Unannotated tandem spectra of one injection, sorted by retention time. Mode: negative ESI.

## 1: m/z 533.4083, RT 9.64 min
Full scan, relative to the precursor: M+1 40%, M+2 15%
STRONG [> 10 %]:
126.906 / 473.385 / 474.390
WEAK [≤ 10 %]:
464.714 / 475.384

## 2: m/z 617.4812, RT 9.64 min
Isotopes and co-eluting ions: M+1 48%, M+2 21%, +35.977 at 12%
STRONG [> 10 %]:
126.904 / 363.188 / 531.375 / 532.371 / 601.447 / 602.456 / 617.476

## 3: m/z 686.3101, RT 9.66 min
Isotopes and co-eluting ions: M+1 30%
STRONG [> 10 %]:
126.905 / 162.981 / 312.279 / 312.294 / 641.537 / 641.572 / 642.575

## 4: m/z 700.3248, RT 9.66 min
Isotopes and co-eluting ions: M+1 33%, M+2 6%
STRONG [> 10 %]:
126.905 / 312.291 / 313.295 / 477.280 / 516.291 / 641.574 / 642.579
WEAK [≤ 10 %]:
476.275 / 643.580

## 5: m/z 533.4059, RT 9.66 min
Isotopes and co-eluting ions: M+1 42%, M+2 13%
STRONG [> 10 %]:
126.905 / 473.386 / 474.387
WEAK [≤ 10 %]:
219.085 / 475.384

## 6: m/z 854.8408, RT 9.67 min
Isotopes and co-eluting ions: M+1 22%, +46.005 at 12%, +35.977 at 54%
STRONG [> 10 %]:
126.905

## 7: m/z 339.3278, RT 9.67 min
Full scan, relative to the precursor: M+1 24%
STRONG [> 10 %]:
295.266 / 339.328

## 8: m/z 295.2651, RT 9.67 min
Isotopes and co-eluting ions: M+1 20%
STRONG [> 10 %]:
295.265
WEAK [≤ 10 %]:
238.915

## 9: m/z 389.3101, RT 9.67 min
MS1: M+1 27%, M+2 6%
STRONG [> 10 %]:
295.264 / 329.290 / 330.289

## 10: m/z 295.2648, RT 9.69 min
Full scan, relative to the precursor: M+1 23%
STRONG [> 10 %]:
295.265
WEAK [≤ 10 %]:
295.170 / 295.238

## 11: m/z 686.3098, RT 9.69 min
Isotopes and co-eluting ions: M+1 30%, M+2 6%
STRONG [> 10 %]:
126.906 / 196.771 / 312.281 / 312.292 / 641.553 / 641.576 / 642.576

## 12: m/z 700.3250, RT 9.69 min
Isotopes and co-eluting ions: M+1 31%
STRONG [> 10 %]:
126.904 / 312.292 / 313.298 / 476.273 / 496.281 / 497.282 / 516.287 / 641.573 / 642.574
WEAK [≤ 10 %]:
322.837 / 456.267 / 477.289 / 517.279

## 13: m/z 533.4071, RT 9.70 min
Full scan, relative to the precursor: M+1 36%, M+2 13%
STRONG [> 10 %]:
126.905 / 473.386 / 474.387 / 475.387
WEAK [≤ 10 %]:
219.088

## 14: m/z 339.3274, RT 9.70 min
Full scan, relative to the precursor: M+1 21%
STRONG [> 10 %]:
295.264 / 339.327

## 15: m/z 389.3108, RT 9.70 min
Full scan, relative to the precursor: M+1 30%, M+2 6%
STRONG [> 10 %]:
236.105 / 295.265 / 311.281 / 329.280 / 329.291

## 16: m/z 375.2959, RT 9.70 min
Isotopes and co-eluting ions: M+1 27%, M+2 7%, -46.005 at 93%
STRONG [> 10 %]:
204.105 / 330.291

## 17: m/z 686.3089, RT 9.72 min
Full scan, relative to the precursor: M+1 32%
STRONG [> 10 %]:
126.905 / 312.276 / 312.290 / 641.573 / 642.574

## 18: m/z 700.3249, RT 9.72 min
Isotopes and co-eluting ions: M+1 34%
STRONG [> 10 %]:
126.905 / 312.292 / 313.296 / 476.275 / 496.284 / 516.291 / 641.573 / 642.574
WEAK [≤ 10 %]:
264.994 / 285.000 / 313.315 / 436.261 / 437.269 / 456.269 / 477.276 / 497.293 / 517.292 / 541.272 / 587.205 / 641.622 / 642.540

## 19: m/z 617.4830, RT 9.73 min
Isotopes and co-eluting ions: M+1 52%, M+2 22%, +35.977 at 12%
STRONG [> 10 %]:
126.904 / 363.184 / 364.190 / 531.375 / 532.367 / 585.630 / 601.451 / 602.458 / 617.475

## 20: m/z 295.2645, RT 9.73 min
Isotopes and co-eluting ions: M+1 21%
STRONG [> 10 %]:
295.265
WEAK [≤ 10 %]:
222.161

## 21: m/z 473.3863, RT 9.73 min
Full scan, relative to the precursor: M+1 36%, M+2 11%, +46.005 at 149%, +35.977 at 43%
STRONG [> 10 %]:
473.388

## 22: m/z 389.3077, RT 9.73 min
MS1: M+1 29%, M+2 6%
STRONG [> 10 %]:
329.292

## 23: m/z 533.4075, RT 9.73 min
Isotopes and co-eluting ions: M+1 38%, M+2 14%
STRONG [> 10 %]:
473.385 / 474.390 / 475.389
WEAK [≤ 10 %]:
126.905 / 387.274

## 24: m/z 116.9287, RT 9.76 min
STRONG [> 10 %]:
100.926 / 116.930

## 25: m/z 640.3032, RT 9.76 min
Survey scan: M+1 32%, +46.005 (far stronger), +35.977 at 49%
STRONG [> 10 %]:
111.948 / 161.100 / 312.292 / 343.021 / 638.409

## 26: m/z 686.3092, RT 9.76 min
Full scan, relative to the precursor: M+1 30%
STRONG [> 10 %]:
126.903 / 134.894 / 312.291 / 313.293 / 456.277 / 476.275 / 496.282 / 641.574

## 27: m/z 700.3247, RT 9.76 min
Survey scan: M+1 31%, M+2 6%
STRONG [> 10 %]:
126.906 / 312.292 / 313.294 / 456.267 / 476.275 / 496.283 / 641.573 / 642.577
WEAK [≤ 10 %]:
216.989 / 281.830 / 304.994 / 314.302 / 369.296 / 370.310 / 436.267 / 477.277 / 497.284 / 516.287 / 568.307 / 580.286 / 642.541

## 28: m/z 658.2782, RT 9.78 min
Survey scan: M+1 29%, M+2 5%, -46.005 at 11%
STRONG [> 10 %]:
126.905 / 284.258 / 312.293 / 314.293 / 448.238 / 576.271 / 611.323

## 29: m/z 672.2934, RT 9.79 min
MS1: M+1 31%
STRONG [> 10 %]:
284.259 / 285.267 / 428.241 / 448.245 / 468.253 / 488.252
WEAK [≤ 10 %]:
126.905 / 264.984 / 283.283 / 284.996 / 285.248 / 408.233 / 449.249 / 469.254 / 611.328 / 612.333

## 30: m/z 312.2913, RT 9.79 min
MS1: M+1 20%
STRONG [> 10 %]:
221.070

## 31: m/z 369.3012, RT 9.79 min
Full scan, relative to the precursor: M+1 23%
STRONG [> 10 %]:
105.232

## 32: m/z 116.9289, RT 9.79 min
STRONG [> 10 %]:
116.928

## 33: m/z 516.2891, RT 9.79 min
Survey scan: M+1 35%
STRONG [> 10 %]:
126.907

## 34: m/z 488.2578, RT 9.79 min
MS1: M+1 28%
STRONG [> 10 %]:
126.907 / 157.122 / 425.122

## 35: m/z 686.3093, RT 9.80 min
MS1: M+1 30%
STRONG [> 10 %]:
126.905 / 134.895 / 312.293 / 313.292 / 343.016 / 343.023 / 391.015 / 476.281 / 516.281 / 641.571 / 642.575

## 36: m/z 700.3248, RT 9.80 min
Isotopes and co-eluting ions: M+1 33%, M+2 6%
STRONG [> 10 %]:
312.291 / 313.294 / 476.276 / 496.280 / 516.287 / 641.574 / 642.577
WEAK [≤ 10 %]:
126.906 / 305.004 / 343.026 / 369.303 / 426.283 / 427.283 / 456.270 / 457.272 / 477.280 / 516.259 / 517.295 / 560.279

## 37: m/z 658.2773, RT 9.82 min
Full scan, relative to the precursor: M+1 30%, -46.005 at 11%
STRONG [> 10 %]:
126.905 / 284.262 / 285.263 / 312.288 / 312.291 / 313.294 / 448.246 / 468.251 / 598.529 / 613.329

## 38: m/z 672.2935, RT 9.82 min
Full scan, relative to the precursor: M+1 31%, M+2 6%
STRONG [> 10 %]:
284.260 / 285.263 / 468.250
WEAK [≤ 10 %]:
126.903 / 305.004 / 398.244 / 428.237 / 448.245 / 469.254 / 488.261 / 489.259 / 512.242 / 612.329

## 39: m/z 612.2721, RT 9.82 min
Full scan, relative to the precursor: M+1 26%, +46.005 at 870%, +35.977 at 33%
STRONG [> 10 %]:
112.985 / 126.906 / 281.246 / 282.253 / 283.267 / 533.353 / 534.358

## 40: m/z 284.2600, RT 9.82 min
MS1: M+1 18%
STRONG [> 10 %]:
283.266 / 284.269

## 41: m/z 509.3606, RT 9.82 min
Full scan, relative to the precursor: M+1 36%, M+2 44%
STRONG [> 10 %]:
126.905 / 363.188

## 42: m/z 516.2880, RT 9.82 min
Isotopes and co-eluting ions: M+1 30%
STRONG [> 10 %]:
126.904 / 436.263 / 473.384

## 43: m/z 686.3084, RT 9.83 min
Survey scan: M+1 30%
STRONG [> 10 %]:
126.906 / 312.293 / 313.295 / 449.259 / 641.570 / 642.577

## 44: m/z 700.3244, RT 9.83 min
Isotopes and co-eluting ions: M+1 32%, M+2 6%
STRONG [> 10 %]:
312.292 / 313.295 / 476.276 / 496.277 / 516.287 / 641.574 / 642.580
WEAK [≤ 10 %]:
126.904 / 305.001 / 369.302 / 405.038 / 436.260 / 456.269 / 477.282 / 497.277 / 517.293 / 540.275 / 641.615

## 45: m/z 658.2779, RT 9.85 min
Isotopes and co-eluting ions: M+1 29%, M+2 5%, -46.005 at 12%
STRONG [> 10 %]:
126.905 / 284.252 / 284.261 / 285.272 / 312.292 / 313.297 / 314.299 / 320.994 / 468.250 / 555.999

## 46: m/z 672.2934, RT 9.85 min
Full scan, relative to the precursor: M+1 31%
STRONG [> 10 %]:
126.905 / 284.260 / 285.262 / 448.243 / 468.253 / 488.256
WEAK [≤ 10 %]:
286.267 / 305.002 / 408.228 / 428.231 / 429.238 / 449.249 / 469.255 / 488.240 / 489.259 / 512.247 / 611.333

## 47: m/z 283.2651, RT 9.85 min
STRONG [> 10 %]:
283.264
WEAK [≤ 10 %]:
282.422

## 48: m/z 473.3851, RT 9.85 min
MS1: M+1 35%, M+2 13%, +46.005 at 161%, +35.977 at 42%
STRONG [> 10 %]:
473.284 / 473.384

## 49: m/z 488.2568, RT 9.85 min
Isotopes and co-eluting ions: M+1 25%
STRONG [> 10 %]:
126.905

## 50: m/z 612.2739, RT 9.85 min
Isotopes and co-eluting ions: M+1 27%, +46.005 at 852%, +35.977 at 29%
STRONG [> 10 %]:
283.265 / 533.355
WEAK [≤ 10 %]:
281.251 / 284.269 / 534.357 / 535.363

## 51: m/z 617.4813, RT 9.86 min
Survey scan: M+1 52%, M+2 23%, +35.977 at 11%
STRONG [> 10 %]:
126.904 / 283.257 / 284.266 / 363.185 / 364.192 / 531.371 / 532.377 / 601.448 / 602.411 / 602.455 / 617.484

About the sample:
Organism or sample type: Asparagopsis taxiformis
Acquired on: Bruker timsTOF
Study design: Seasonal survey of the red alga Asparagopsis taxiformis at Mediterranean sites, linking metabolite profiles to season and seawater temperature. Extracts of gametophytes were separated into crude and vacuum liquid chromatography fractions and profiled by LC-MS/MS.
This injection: time: Winter; material: gametophyte thalli; sampling year: 2023; chromatography: Reversed phase; Phenomenex Kinetex C18 (50 x 2.1mm,1.7um)
Study: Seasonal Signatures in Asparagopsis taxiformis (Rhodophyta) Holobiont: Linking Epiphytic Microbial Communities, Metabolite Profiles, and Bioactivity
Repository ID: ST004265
